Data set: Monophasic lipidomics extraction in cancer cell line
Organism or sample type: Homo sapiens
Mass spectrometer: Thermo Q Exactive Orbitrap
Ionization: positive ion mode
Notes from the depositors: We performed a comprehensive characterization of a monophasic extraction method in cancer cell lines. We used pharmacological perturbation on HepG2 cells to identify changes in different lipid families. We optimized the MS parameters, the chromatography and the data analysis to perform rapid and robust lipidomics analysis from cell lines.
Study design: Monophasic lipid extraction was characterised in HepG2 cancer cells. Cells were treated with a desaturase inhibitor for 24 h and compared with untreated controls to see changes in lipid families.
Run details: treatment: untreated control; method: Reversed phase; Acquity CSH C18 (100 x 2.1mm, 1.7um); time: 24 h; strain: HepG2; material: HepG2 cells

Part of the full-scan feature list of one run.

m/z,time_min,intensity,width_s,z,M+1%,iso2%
536.8174,0.76,2.1e5,3,-,-,-
273.1684,0.78,2.2e6,6,-,-,-
289.1425,0.78,1.1e6,6,1,14,7
246.1821,0.78,5.8e5,14,-,-,-
349.1064,0.78,2.6e5,5,-,-,-
331.1533,0.79,3.4e5,6,1,14,-
245.1161,0.79,3.3e5,5,-,-,-
380.0289,0.79,3.0e5,5,-,-,-
315.1793,0.79,2.9e5,6,-,-,-
260.1980,0.79,2.6e5,12,-,-,-
259.9863,0.79,2.2e5,5,-,-,-
664.1199,0.80,9.1e5,11,1,23,-
284.1384,0.80,3.6e5,10,-,-,-
839.2932,0.80,3.1e5,4,1,41,-
484.2790,0.80,2.8e5,13,1,26,-
483.2017,0.81,4.9e5,7,1,24,-
467.2067,0.81,2.0e6,7,1,25,7
301.1999,0.81,2.8e5,7,-,-,-
274.2138,0.81,2.6e5,11,-,-,-
375.2158,0.82,9.2e5,19,-,-,-
425.1383,0.82,7.0e5,8,1,23,8
317.1162,0.83,3.8e6,22,1,18,7
451.2117,0.83,1.9e6,6,1,24,-
453.1911,0.84,6.2e5,6,1,22,7
305.2560,0.84,3.6e5,15,1,16,-
465.1911,0.85,2.6e5,8,1,29,-
319.2716,0.85,2.4e5,16,-,-,-
479.1704,0.86,4.9e5,4,1,25,-
429.2413,0.86,3.4e5,15,-,-,-
507.2382,0.88,3.2e5,4,1,30,-
333.1112,0.88,3.7e5,7,1,17,-
451.1758,0.89,2.2e5,7,1,25,43
359.2418,0.90,3.9e5,12,-,-,-
435.2161,0.91,4.7e6,8,1,25,6
342.2654,0.92,2.7e5,9,-,-,-
433.2580,0.92,2.2e5,8,-,-,-
353.0798,0.94,4.5e6,8,1,20,6
267.1236,0.94,3.0e5,9,1,14,-
414.2866,0.95,4.5e5,9,-,-,-
412.3286,0.95,2.0e5,9,-,-,-
344.2806,0.98,8.7e5,8,1,20,-
419.2419,0.98,2.5e5,9,1,24,-
337.1057,0.99,2.0e6,8,1,20,3
332.1503,0.99,9.6e5,8,1,21,-
315.1238,0.99,6.7e5,8,1,20,-
470.3705,0.99,3.5e5,9,-,-,-
272.2593,1.00,3.4e5,7,1,18,-
288.2905,1.03,9.7e5,9,1,19,-
430.7894,1.03,2.8e5,33,-,-,-
670.7077,1.03,2.6e5,24,-,-,-
550.7490,1.03,2.6e5,26,-,-,-
399.1456,1.04,2.8e6,19,1,17,4
534.7744,1.04,4.8e5,35,-,-,-
790.6665,1.04,2.3e5,24,-,-,-
358.2961,1.05,2.6e5,8,1,21,-
367.2390,1.07,4.6e5,8,1,25,-
414.8148,1.08,7.4e5,49,-,-,-
654.7334,1.08,3.7e5,29,-,-,-
298.0976,1.08,3.1e5,28,1,13,-
370.2961,1.09,1.6e6,9,1,23,3
294.8555,1.09,3.9e5,45,-,-,-
528.4123,1.09,3.1e5,10,-,-,-
271.0754,1.11,3.3e5,36,1,13,-
304.3005,1.12,2.2e6,9,1,23,2
259.0257,1.12,3.3e5,8,-,-,-
518.8000,1.15,4.5e5,57,-,-,-
638.7592,1.15,3.0e5,37,-,-,-
774.6924,1.15,2.5e5,28,-,-,-
272.2591,1.17,3.6e5,8,1,16,-
254.2487,1.18,4.3e5,8,1,18,-
466.3539,1.19,8.4e5,10,1,31,5
381.1107,1.21,7.7e5,8,1,23,7
365.1368,1.22,8.6e5,9,1,23,-
343.1547,1.23,4.5e5,9,1,23,-
278.8815,1.24,7.4e5,102,-,-,-
360.1813,1.25,4.1e5,10,-,-,-
430.2596,1.25,3.0e5,9,1,27,-
632.7482,1.27,4.5e5,64,-,-,-
274.2745,1.27,4.2e5,164,1,19,-
371.3275,1.27,2.6e5,7,-,-,-
280.2639,1.27,4.1e5,9,1,19,-
298.2747,1.27,3.4e5,9,1,20,-
372.3115,1.29,3.2e6,9,1,23,3
468.3096,1.29,1.2e6,8,1,26,5
334.2957,1.29,2.7e5,8,1,23,-
369.3483,1.29,2.3e5,9,1,25,-
354.2774,1.30,2.3e5,5,-,-,-
267.1725,1.32,4.2e5,8,1,15,-
285.0947,1.34,4.7e5,11,1,19,-
752.5170,1.34,2.2e5,10,1,43,-
664.4644,1.34,6.7e5,10,1,37,-
708.4907,1.34,4.1e5,10,1,40,11
268.2643,1.34,3.1e5,8,1,20,-
468.3695,1.34,2.0e5,9,1,30,-
752.7051,1.35,2.7e5,68,-,-,-
301.1414,1.36,2.4e6,322,1,16,-
768.6774,1.36,2.4e5,58,-,-,-
286.2743,1.36,2.3e5,9,-,-,-
398.8405,1.37,1.1e6,93,-,-,-
324.2173,1.37,2.7e5,210,-,-,-
648.7181,1.37,2.6e5,71,-,-,-
494.3252,1.38,3.8e6,11,1,27,5
568.3411,1.40,4.7e5,9,1,34,7
616.7761,1.40,4.6e5,118,-,-,-
398.3271,1.41,1.8e6,9,1,26,4
576.4118,1.41,1.1e6,9,1,33,-
620.4381,1.41,8.8e5,9,1,36,8
253.2408,1.41,3.2e5,220,-,-,-
496.8176,1.41,3.0e5,56,-,-,-
267.2566,1.41,2.7e5,221,-,-,-
399.2511,1.41,2.4e5,10,1,24,-
532.3855,1.41,1.0e6,9,1,33,6
850.6799,1.41,2.1e5,178,-,-,-
488.3593,1.43,8.6e5,9,1,31,6
526.2940,1.43,3.4e5,10,1,29,-
452.3137,1.43,2.7e5,9,1,25,-
452.2781,1.45,5.7e5,8,1,24,-
544.3410,1.46,3.4e5,11,1,33,-
258.2795,1.47,3.6e5,9,1,19,-
444.3328,1.48,6.6e5,9,-,-,-
417.3370,1.49,4.0e5,9,1,32,-
400.3063,1.49,3.2e5,9,1,27,-
497.2941,1.50,3.2e5,7,1,23,16
502.2939,1.52,3.9e5,10,1,29,-
318.3007,1.53,1.1e6,8,1,20,-
520.3408,1.53,1.0e6,14,1,27,5
253.1049,1.53,5.3e5,8,1,17,-
482.3252,1.53,4.2e5,9,1,29,-
416.3529,1.55,2.2e5,10,1,28,-
581.3099,1.55,2.1e5,8,1,31,-
570.3567,1.56,3.0e5,9,-,-,-
332.3316,1.57,8.7e5,9,1,25,-
339.2898,1.60,3.0e5,9,1,23,-
478.2938,1.61,2.1e5,15,1,29,-
311.1795,1.62,2.4e5,19,1,31,-
300.2901,1.64,5.3e6,8,1,20,2
252.2690,1.64,2.0e5,8,1,24,-
467.3333,1.65,2.5e5,8,1,18,-
466.3299,1.67,9.6e5,9,-,-,-
508.3409,1.67,3.7e5,10,-,-,-
528.7545,1.69,3.1e5,98,-,-,-
491.3618,1.71,3.9e5,8,1,31,-
730.7188,1.75,2.5e5,293,-,-,-
546.3562,1.79,5.3e5,16,1,37,8
284.2948,1.81,3.7e5,10,1,19,-
302.3055,1.82,2.8e6,8,1,19,2
326.3783,1.84,7.9e5,10,1,23,-
408.3237,1.86,2.8e5,8,1,27,-
296.2950,1.86,2.5e5,10,1,21,-
499.3484,1.87,2.8e5,8,-,-,-
504.3088,1.87,2.5e5,13,-,-,-
400.3424,1.88,5.1e6,9,1,26,4
518.3219,1.88,7.9e5,8,1,26,-
498.3458,1.89,2.1e6,8,-,-,-
534.2960,1.89,3.7e5,8,-,-,-
300.2899,1.90,5.8e5,9,-,-,-
496.3101,1.91,2.5e5,8,-,-,-
702.5367,1.94,2.6e5,18,1,41,-
454.2934,1.98,4.8e6,8,1,23,4
433.3316,1.98,6.4e5,8,-,-,-
476.2755,1.98,3.9e5,8,-,-,-
415.3210,1.98,3.2e5,8,1,32,-
658.5107,1.98,3.2e5,20,1,40,-
434.3395,1.99,1.0e6,10,1,26,-
426.3582,2.01,3.7e6,8,1,28,4
402.3582,2.01,2.7e5,9,1,26,-
614.4843,2.01,4.2e5,21,1,36,-
544.3379,2.02,3.2e5,8,1,28,-
644.4950,2.02,2.0e5,11,1,40,-
300.1449,2.04,2.2e5,394,-,-,-
570.4582,2.05,4.8e5,51,1,33,7
372.3475,2.06,1.2e6,8,1,25,-
600.4686,2.06,2.5e5,12,1,36,-
526.4320,2.08,5.7e5,206,1,31,-
482.4058,2.09,5.6e5,223,-,-,-
530.3482,2.09,5.4e5,8,-,-,-
502.3169,2.10,2.6e6,9,-,-,-
529.3276,2.10,4.3e5,9,1,30,-
556.4423,2.10,3.5e5,11,1,29,-
485.2902,2.11,2.1e6,9,1,33,-
572.3953,2.11,2.0e6,8,1,38,8
523.2463,2.11,4.2e5,9,1,36,-
598.3495,2.11,3.8e5,8,1,41,13
502.2917,2.12,6.0e5,8,1,27,-
586.4111,2.12,5.8e5,9,-,-,-
516.3329,2.12,2.4e5,8,1,34,-
316.3212,2.12,2.1e5,8,-,-,-
544.3640,2.12,2.0e5,9,1,37,-
481.3484,2.13,3.9e5,8,1,18,-
438.3796,2.13,5.2e5,253,1,29,-
503.3203,2.14,8.5e5,9,1,18,-
414.3582,2.14,2.4e5,14,1,27,-
601.3356,2.14,3.4e5,8,-,-,-
251.1856,2.14,2.8e5,322,-,-,-
587.4143,2.14,2.3e5,9,-,-,-
480.3445,2.15,1.4e6,8,-,-,-
583.3250,2.15,4.3e5,8,1,30,-
468.3903,2.15,4.1e5,11,1,25,-
512.4162,2.15,3.6e5,13,-,-,-
510.3562,2.16,7.5e5,9,1,29,6
